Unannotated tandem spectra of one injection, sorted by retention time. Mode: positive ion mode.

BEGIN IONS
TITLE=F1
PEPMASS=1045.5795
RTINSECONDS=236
126.024 2
253.197 3
255.213 3
307.244 3
335.237 9
353.243 3
460.249 23
461.256 8
462.259 3
476.244 2
478.261 100
479.265 32
480.265 9
496.272 74
497.274 22
498.270 7
514.283 57
515.284 15
516.286 5
530.283 3
532.293 23
533.300 6
536.265 18
537.272 6
1045.572 3
END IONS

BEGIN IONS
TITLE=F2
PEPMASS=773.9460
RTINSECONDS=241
319.240 2
337.252 15
338.254 4
462.266 100
463.269 29
464.267 8
480.276 42
481.280 13
482.278 4
498.286 29
499.291 9
500.289 2
516.297 11
517.300 4
END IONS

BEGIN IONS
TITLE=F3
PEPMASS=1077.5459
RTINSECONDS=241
337.249 11
338.253 3
462.266 100
463.270 31
464.265 8
480.275 39
481.281 12
482.280 4
498.285 23
499.287 7
500.284 2
516.299 10
517.296 3
END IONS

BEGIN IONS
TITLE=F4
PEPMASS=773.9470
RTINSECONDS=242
319.240 3
337.252 15
338.255 4
462.266 100
463.269 29
464.267 9
480.276 42
481.280 13
482.279 4
498.287 28
499.290 8
500.290 3
516.298 10
517.302 3
END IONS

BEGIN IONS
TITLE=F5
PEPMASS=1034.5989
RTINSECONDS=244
319.242 2
337.252 13
338.255 3
462.266 100
463.270 32
464.267 10
480.276 48
481.279 15
482.277 5
498.286 33
499.290 10
500.288 3
516.297 12
517.301 4
1031.594 8
1032.597 5
END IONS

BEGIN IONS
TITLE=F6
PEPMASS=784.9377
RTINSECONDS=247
319.235 2
337.251 15
338.250 4
395.259 4
413.262 6
414.268 2
462.266 85
463.268 31
464.269 10
480.276 39
481.280 12
482.280 4
484.247 4
498.285 22
499.291 7
502.259 11
503.263 3
516.300 9
517.302 3
520.269 20
521.275 7
522.277 2
538.279 100
539.286 29
540.276 9
END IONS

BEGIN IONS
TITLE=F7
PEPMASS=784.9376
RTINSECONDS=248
208.063 2
319.242 3
337.252 18
338.251 3
395.258 4
413.264 8
414.267 3
462.266 90
463.269 29
464.268 7
480.279 37
481.276 12
482.275 4
484.243 4
498.284 20
499.287 9
500.282 3
502.256 9
503.258 4
516.298 7
517.298 4
520.268 23
521.274 6
522.276 3
538.280 100
539.281 31
540.279 13
541.279 2
END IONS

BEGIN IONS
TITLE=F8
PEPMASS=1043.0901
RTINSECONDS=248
337.255 6
462.267 81
463.270 23
464.267 8
480.177 4
480.277 83
481.279 24
482.274 8
498.288 93
499.292 30
500.288 9
516.298 65
517.304 20
518.303 6
520.262 6
521.268 3
533.326 8
534.329 3
538.279 100
539.287 34
540.283 9
1013.590 6
1014.582 3
1031.597 70
1032.603 47
1033.602 22
1034.597 8
1035.577 3
END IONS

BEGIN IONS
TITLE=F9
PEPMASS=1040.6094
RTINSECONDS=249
337.250 6
462.265 81
463.271 24
464.271 11
465.264 4
480.276 84
481.281 27
482.280 9
483.277 4
498.169 4
498.288 99
499.291 25
500.294 12
516.299 64
517.303 21
518.295 7
520.272 7
533.325 10
538.281 100
539.281 24
540.279 10
1013.584 7
1031.593 78
1032.599 46
1033.603 23
1034.594 6
1035.596 4
1036.591 4
END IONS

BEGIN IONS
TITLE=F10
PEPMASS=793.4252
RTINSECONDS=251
126.023 3
319.245 4
337.250 19
338.250 6
413.271 3
462.266 100
463.271 31
464.267 6
465.264 3
480.275 36
481.283 10
482.276 3
498.288 17
499.282 5
500.214 8
500.288 3
501.212 4
516.303 9
517.294 3
518.219 4
518.264 3
520.269 9
533.316 3
538.278 30
539.280 9
554.240 6
555.250 3
560.257 4
END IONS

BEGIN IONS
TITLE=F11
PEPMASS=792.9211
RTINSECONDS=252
126.026 3
227.148 3
319.244 4
337.250 22
338.249 7
352.156 2
413.262 4
462.264 100
463.270 29
464.229 4
464.267 9
465.275 2
480.275 37
481.282 11
482.253 3
498.288 20
499.296 7
500.208 7
501.225 3
516.301 7
518.225 5
520.269 6
521.277 4
538.281 23
539.280 6
554.249 5
560.260 3
END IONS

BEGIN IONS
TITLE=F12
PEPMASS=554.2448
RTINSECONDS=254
109.073 1
175.150 1
199.148 1
207.085 1
209.135 1
213.166 1
227.154 2
267.043 1
337.252 2
355.268 1
462.254 4
463.271 1
472.292 1
478.350 1
484.243 1
500.234 1
501.197 1
502.239 2
518.227 2
519.223 2
520.221 1
534.375 1
536.142 1
536.233 10
537.219 2
537.244 2
538.238 3
554.246 100
END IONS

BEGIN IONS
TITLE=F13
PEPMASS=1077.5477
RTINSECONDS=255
319.238 2
337.252 14
338.253 3
462.265 100
463.269 32
464.267 10
465.268 3
480.278 47
481.279 16
482.282 5
498.192 3
498.288 26
499.289 8
500.297 2
516.288 11
517.310 4
538.284 3
560.262 2
END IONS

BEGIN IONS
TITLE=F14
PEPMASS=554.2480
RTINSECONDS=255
95.085 1
126.027 1
148.006 1
173.130 1
208.056 1
227.177 1
264.085 1
319.235 1
337.242 1
406.340 1
462.269 2
463.273 1
500.164 1
500.216 3
516.189 1
518.147 1
518.220 3
519.218 2
520.229 1
520.258 1
536.230 11
537.169 1
537.242 4
538.218 2
538.263 2
541.243 1
552.372 3
554.245 100
END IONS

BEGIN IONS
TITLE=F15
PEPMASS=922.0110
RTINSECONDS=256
171.121 1
225.165 2
250.114 2
330.097 2
337.248 3
408.165 2
462.215 2
462.266 12
463.272 5
464.275 3
480.284 2
485.249 1
516.312 1
538.288 2
677.918 1
677.970 2
789.928 3
790.012 2
922.012 100
END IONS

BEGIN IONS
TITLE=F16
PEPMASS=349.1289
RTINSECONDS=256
106.067 5
116.051 15
143.062 78
144.064 7
171.058 25
189.068 75
190.071 9
198.068 4
199.052 13
200.056 3
216.080 3
217.062 91
218.063 8
304.107 100
305.110 18
306.114 2
END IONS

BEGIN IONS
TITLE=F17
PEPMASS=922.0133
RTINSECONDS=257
126.020 4
227.177 2
291.109 2
304.104 5
332.083 5
335.232 2
337.251 9
354.170 2
388.286 3
406.289 3
407.129 4
408.128 3
409.212 2
462.176 4
462.266 47
463.266 8
464.270 9
480.218 4
480.281 21
481.307 3
482.277 3
498.289 9
500.224 2
516.300 4
677.993 4
789.970 4
790.982 2
922.019 100
END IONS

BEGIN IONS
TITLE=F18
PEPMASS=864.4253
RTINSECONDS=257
208.068 2
213.169 3
217.062 4
227.142 5
304.107 100
305.110 19
306.118 2
319.245 4
332.104 31
333.069 2
333.100 5
337.252 17
338.252 6
349.126 31
350.142 6
462.156 2
462.267 64
463.268 21
464.266 4
480.278 12
481.281 4
498.289 4
END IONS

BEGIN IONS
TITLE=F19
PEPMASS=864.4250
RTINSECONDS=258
126.023 7
148.002 10
208.067 5
217.060 10
217.161 4
225.161 6
304.029 4
304.109 100
305.113 17
305.209 6
319.240 14
321.242 5
332.105 29
333.103 12
337.254 36
338.250 5
349.078 8
349.126 26
350.131 8
462.195 8
462.268 93
463.267 23
464.236 4
464.290 10
466.283 4
480.282 18
481.286 6
486.247 4
END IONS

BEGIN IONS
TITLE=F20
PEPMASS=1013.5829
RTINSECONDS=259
159.118 2
173.133 2
208.068 2
228.143 2
319.243 3
320.227 3
332.096 2
337.186 4
337.214 3
337.252 23
338.242 2
462.123 3
462.264 100
463.270 27
464.238 7
465.240 3
480.278 48
481.274 18
486.096 2
498.284 21
499.289 9
500.223 2
516.311 8
517.295 2
538.226 2
538.267 3
554.250 3
END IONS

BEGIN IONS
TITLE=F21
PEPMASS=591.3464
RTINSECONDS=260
126.024 3
148.007 2
149.133 1
173.135 1
199.151 2
217.158 3
222.081 2
250.169 1
337.257 1
342.165 2
393.241 1
450.310 2
461.240 1
462.268 1
465.326 1
466.235 3
466.329 21
467.337 7
468.338 2
512.314 2
512.370 6
513.370 2
545.355 2
546.312 1
554.223 1
572.248 3
589.327 1
591.344 100
END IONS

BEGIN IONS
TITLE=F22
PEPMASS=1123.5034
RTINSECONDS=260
126.023 5
175.148 3
208.065 4
215.184 2
339.271 5
340.274 2
462.258 4
464.281 100
465.284 28
466.289 10
467.305 3
480.269 3
482.286 3
498.290 3
520.267 3
538.285 3
560.264 6
561.266 2
END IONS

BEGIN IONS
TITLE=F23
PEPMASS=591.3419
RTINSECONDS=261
126.023 4
148.002 3
175.149 3
208.064 2
210.152 2
217.158 4
250.174 4
255.203 2
355.174 2
462.262 2
464.273 2
465.303 3
465.345 5
466.273 2
466.332 28
467.284 2
467.328 6
494.370 4
512.375 55
513.312 2
513.377 18
514.300 2
514.334 3
514.370 3
554.230 4
572.251 3
589.342 3
591.345 100
END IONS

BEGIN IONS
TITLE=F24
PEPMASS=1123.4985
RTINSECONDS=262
126.023 6
161.137 2
208.065 3
314.142 2
339.268 5
462.268 4
464.281 100
465.212 3
465.283 26
466.233 3
466.284 11
467.288 3
480.276 3
482.282 2
486.268 4
538.280 6
560.267 12
561.269 2
END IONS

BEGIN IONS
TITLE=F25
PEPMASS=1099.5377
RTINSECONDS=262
337.250 6
413.246 6
413.281 8
461.268 5
462.262 63
463.276 15
464.213 6
464.282 44
465.264 7
465.291 10
466.297 6
480.278 35
481.284 12
482.268 5
484.247 6
498.283 19
499.302 4
502.267 9
516.298 15
517.293 7
520.271 36
521.270 12
522.285 5
538.281 100
539.283 27
540.283 9
560.227 4
560.264 5
END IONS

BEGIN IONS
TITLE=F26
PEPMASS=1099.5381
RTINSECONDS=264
337.251 7
395.253 11
413.274 11
462.267 34
463.265 16
464.274 29
465.288 13
466.286 6
467.271 6
474.320 6
480.270 23
481.264 11
481.290 10
484.246 7
486.241 11
498.284 21
499.285 6
502.238 7
503.267 7
520.261 32
521.279 11
538.182 10
538.280 100
539.208 5
539.283 39
540.297 10
542.251 5
560.266 16
END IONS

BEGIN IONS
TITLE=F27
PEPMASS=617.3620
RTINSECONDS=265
125.993 13
126.025 13
148.001 11
213.166 9
331.955 9
333.942 8
351.963 9
393.974 36
413.953 11
415.976 26
416.942 12
455.987 20
462.276 10
475.992 38
477.988 37
490.338 10
491.363 16
492.353 18
493.351 25
502.225 10
503.242 9
518.206 14
520.228 8
539.874 8
540.007 88
558.005 40
615.345 20
617.355 100
END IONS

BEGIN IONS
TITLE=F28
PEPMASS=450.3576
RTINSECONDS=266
113.095 14
114.096 10
133.106 25
157.105 10
159.122 12
161.137 10
187.151 21
202.110 9
213.160 20
215.182 9
225.169 11
239.180 26
241.197 17
251.179 14
253.191 12
295.243 23
349.287 51
350.292 34
367.248 13
367.296 100
368.294 30
378.276 10
378.305 9
385.312 32
386.303 11
396.327 21
414.336 16
432.347 16
END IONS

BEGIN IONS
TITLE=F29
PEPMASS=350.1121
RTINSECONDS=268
104.053 2
106.066 8
107.051 6
116.052 19
135.046 5
143.062 100
144.065 8
171.058 25
173.072 14
189.014 2
189.068 70
190.068 7
198.068 4
199.048 10
216.079 26
217.061 73
218.065 8
276.119 3
304.106 69
305.111 15
350.117 10
END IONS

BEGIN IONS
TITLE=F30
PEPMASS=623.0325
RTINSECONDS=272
204.974 4
269.939 4
287.948 5
289.943 6
291.941 4
311.946 4
329.958 4
331.955 12
333.947 4
351.954 7
353.954 5
373.965 4
393.971 23
413.975 14
415.973 13
416.957 4
455.989 20
457.984 6
475.994 22
477.990 43
478.982 4
540.004 100
541.008 12
558.017 33
559.019 5
623.032 98
END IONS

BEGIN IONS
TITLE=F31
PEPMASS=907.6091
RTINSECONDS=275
319.240 4
337.252 22
338.255 7
354.277 100
355.282 27
356.284 3
372.288 66
373.293 18
374.298 2
390.299 17
391.302 5
408.309 33
409.311 10
464.281 42
465.285 14
466.280 4
482.291 5
END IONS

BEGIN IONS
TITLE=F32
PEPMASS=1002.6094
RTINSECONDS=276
339.267 2
464.281 100
465.285 33
466.283 9
467.284 2
482.292 14
483.294 5
500.303 3
END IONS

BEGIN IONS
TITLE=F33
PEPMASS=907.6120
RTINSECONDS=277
213.167 2
215.176 3
227.186 3
244.169 2
319.236 4
320.247 3
336.274 3
337.209 3
337.250 20
338.248 6
339.266 4
354.276 100
355.209 3
355.280 26
372.180 3
372.287 57
373.294 18
390.254 3
390.296 20
391.316 3
408.242 7
408.303 25
409.318 8
464.163 3
464.282 74
465.284 15
466.291 6
482.287 6
END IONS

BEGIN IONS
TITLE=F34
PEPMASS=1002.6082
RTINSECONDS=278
339.268 3
464.281 100
465.285 31
466.283 9
482.292 14
483.295 4
500.302 3
END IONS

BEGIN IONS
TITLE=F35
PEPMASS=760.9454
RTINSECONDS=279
148.008 3
184.073 2
208.063 2
339.269 3
462.263 5
464.282 100
465.284 30
466.279 10
467.267 2
480.285 2
482.295 15
483.294 4
484.292 3
486.263 24
487.266 8
500.300 3
504.274 24
505.272 7
506.286 3
522.285 45
523.289 14
524.285 5
END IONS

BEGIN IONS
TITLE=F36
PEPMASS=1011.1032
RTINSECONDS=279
462.267 17
463.263 3
464.282 100
465.212 2
465.284 29
466.284 11
480.280 12
481.288 2
482.292 44
483.300 10
484.291 4
486.258 4
498.287 10
500.301 16
501.310 4
502.311 2
504.273 10
505.284 4
516.252 3
516.298 6
522.286 85
523.285 24
524.291 10
999.614 8
1000.612 5
1001.605 3
END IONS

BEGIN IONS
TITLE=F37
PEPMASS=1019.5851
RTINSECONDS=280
462.267 14
463.268 7
464.281 100
465.285 32
466.277 9
467.272 3
480.274 10
481.283 6
482.291 40
483.293 15
484.298 3
486.252 2
498.287 12
499.293 6
500.301 20
501.310 6
504.280 8
516.296 9
517.316 3
522.286 94
523.290 27
524.289 8
544.271 5
999.601 8
1000.609 5
1001.564 3
1001.611 2
1015.604 2
END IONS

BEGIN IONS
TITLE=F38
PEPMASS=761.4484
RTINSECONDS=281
148.004 4
161.137 3
175.147 3
184.074 3
201.171 2
208.063 3
339.272 4
462.264 5
463.278 2
464.283 100
465.285 35
466.281 11
467.289 3
480.277 3
482.294 14
483.291 4
484.290 2
486.266 29
487.266 7
488.264 3
500.312 3
504.178 2
504.274 23
505.277 6
506.269 2
522.287 56
523.288 19
524.288 4
END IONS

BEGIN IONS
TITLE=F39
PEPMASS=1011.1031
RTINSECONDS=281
462.266 18
463.270 3
464.281 100
465.282 38
466.280 9
480.273 15
481.279 5
482.188 3
482.292 43
483.302 17
484.299 6
498.292 11
499.291 4
500.305 20
501.308 4
502.312 3
504.272 6
516.297 9
517.295 4
522.186 5
522.286 55
523.286 16
524.267 5
524.292 5
525.294 2
999.605 10
1000.623 5
1001.549 3
END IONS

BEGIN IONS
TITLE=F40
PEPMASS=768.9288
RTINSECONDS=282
175.147 2
201.162 2
208.061 3
215.184 2
339.263 5
399.326 3
417.338 5
418.330 3
453.358 2
462.266 4
464.283 100
465.285 30
466.284 12
467.290 3
482.292 9
483.294 3
486.262 8
500.304 3
502.231 3
504.268 9
505.281 3
522.285 22
523.294 6
544.246 3
END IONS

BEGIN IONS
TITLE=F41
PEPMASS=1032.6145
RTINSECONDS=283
339.270 2
399.326 7
400.328 3
417.332 7
418.337 3
435.352 2
453.352 4
462.264 3
464.282 100
465.284 25
466.283 7
467.285 3
480.277 2
482.292 16
483.292 4
500.305 4
501.310 2
504.278 2
522.282 9
523.289 3
544.268 3
END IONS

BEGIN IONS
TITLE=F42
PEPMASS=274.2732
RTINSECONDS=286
95.093 1
102.076 1
102.097 1
105.072 1
106.089 10
109.100 2
111.086 1
119.099 1
120.097 1
131.095 1
144.063 1
149.132 1
151.150 2
152.158 2
167.149 2
177.127 1
179.993 1
191.145 2
192.143 1
195.140 4
206.062 2
216.156 1
230.250 2
231.251 1
256.198 1
256.262 20
257.260 5
274.272 100
END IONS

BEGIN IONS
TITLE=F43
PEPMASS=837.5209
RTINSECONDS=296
355.259 41
356.259 11
373.272 59
374.272 23
375.280 6
379.294 5
380.308 3
391.286 7
426.319 34
427.291 8
427.324 16
431.276 7
502.298 11
503.291 3
504.312 100
505.315 32
506.266 3
506.317 11
520.314 6
522.324 60
523.325 16
524.329 6
540.331 20
541.338 7
558.341 7
580.329 8
817.576 5
818.599 4
END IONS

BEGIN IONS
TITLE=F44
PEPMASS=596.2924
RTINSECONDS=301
120.015 4
143.089 5
148.008 22
149.009 4
150.000 7
157.097 4
162.018 5
171.124 4
227.118 5
256.013 5
259.189 5
287.157 7
486.269 4
502.228 6
538.248 4
539.288 4
540.252 7
540.299 13
553.265 4
558.264 5
558.328 6
560.257 4
571.257 4
576.275 6
578.293 16
594.269 17
594.333 7
596.290 100
END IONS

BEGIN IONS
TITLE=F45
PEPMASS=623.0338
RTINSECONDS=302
245.940 4
269.934 5
289.944 7
290.927 6
291.938 5
331.955 15
333.950 5
349.967 5
351.962 11
352.948 4
353.953 7
373.966 4
391.975 4
393.970 21
395.961 6
411.979 4
413.977 17
415.971 15
455.987 18
457.984 7
475.994 29
477.990 47
478.994 7
540.008 94
541.012 11
558.017 33
559.024 5
623.032 100
END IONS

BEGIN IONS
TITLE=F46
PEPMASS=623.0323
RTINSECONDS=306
125.995 4
204.976 4
287.945 4
289.940 9
290.926 4
291.940 7
311.949 3
329.956 4
331.950 9
333.948 6
351.961 10
352.946 3
353.960 6
373.953 4
393.969 22
395.295 5
413.976 16
415.966 12
455.984 18
457.985 8
475.995 22
477.990 42
478.994 5
540.006 100
541.012 10
558.020 33
559.019 4
623.030 88
END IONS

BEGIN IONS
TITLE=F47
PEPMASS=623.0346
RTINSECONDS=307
125.994 4
204.977 5
245.941 3
287.946 4
289.943 9
290.927 3
291.938 4
329.953 4
331.954 10
349.963 4
351.962 8
352.948 4
353.949 4
373.965 4
391.978 3
393.972 22
395.967 4
413.979 13
415.975 13
455.987 20
457.980 8
475.997 24
477.988 32
478.987 4
540.007 100
541.011 11
558.020 29
623.033 83
END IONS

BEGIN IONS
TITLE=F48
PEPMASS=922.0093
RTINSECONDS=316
95.045 6
157.111 4
158.970 5
168.067 6
175.148 5
189.069 5
213.125 5
283.269 4
329.185 4
409.192 4
443.305 6
457.335 4
469.287 4
471.309 4
472.240 9
472.336 43
473.300 6
473.348 16
474.335 11
479.266 4
522.227 6
524.218 5
550.290 4
584.302 7
585.273 4
601.200 5
696.195 4
922.014 100
END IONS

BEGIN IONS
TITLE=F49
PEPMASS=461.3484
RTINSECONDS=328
95.092 4
105.072 4
107.084 5
109.106 7
112.088 14
115.089 6
116.072 17
119.088 7
121.105 6
130.100 9
131.088 6
133.105 7
145.103 7
157.100 6
158.094 36
161.132 6
173.133 5
175.121 51
176.119 5
187.145 4
201.161 5
203.181 4
255.210 4
365.315 6
402.298 15
403.304 5
444.321 6
461.346 100
END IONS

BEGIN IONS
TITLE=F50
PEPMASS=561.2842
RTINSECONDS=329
120.085 6
126.020 9
142.940 100
144.942 7
147.121 7
148.007 40
161.138 7
175.152 8
189.165 6
201.168 14
203.175 10
215.178 16
216.181 6
229.184 6
243.205 8
250.113 10
255.209 7
344.196 7
365.321 7
381.310 10
441.329 12
442.335 13
506.331 47
507.339 11
526.293 8
527.306 6
528.307 44
561.285 77
END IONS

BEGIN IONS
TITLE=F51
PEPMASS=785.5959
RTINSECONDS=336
158.089 2
184.023 4
184.073 100
185.074 9
201.130 3
201.155 5
285.136 2
319.223 2
322.268 2
339.275 3
357.278 33
358.266 12
359.270 3
423.247 2
455.293 3
END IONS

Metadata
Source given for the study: animalia
Acquired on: maXis
Preparation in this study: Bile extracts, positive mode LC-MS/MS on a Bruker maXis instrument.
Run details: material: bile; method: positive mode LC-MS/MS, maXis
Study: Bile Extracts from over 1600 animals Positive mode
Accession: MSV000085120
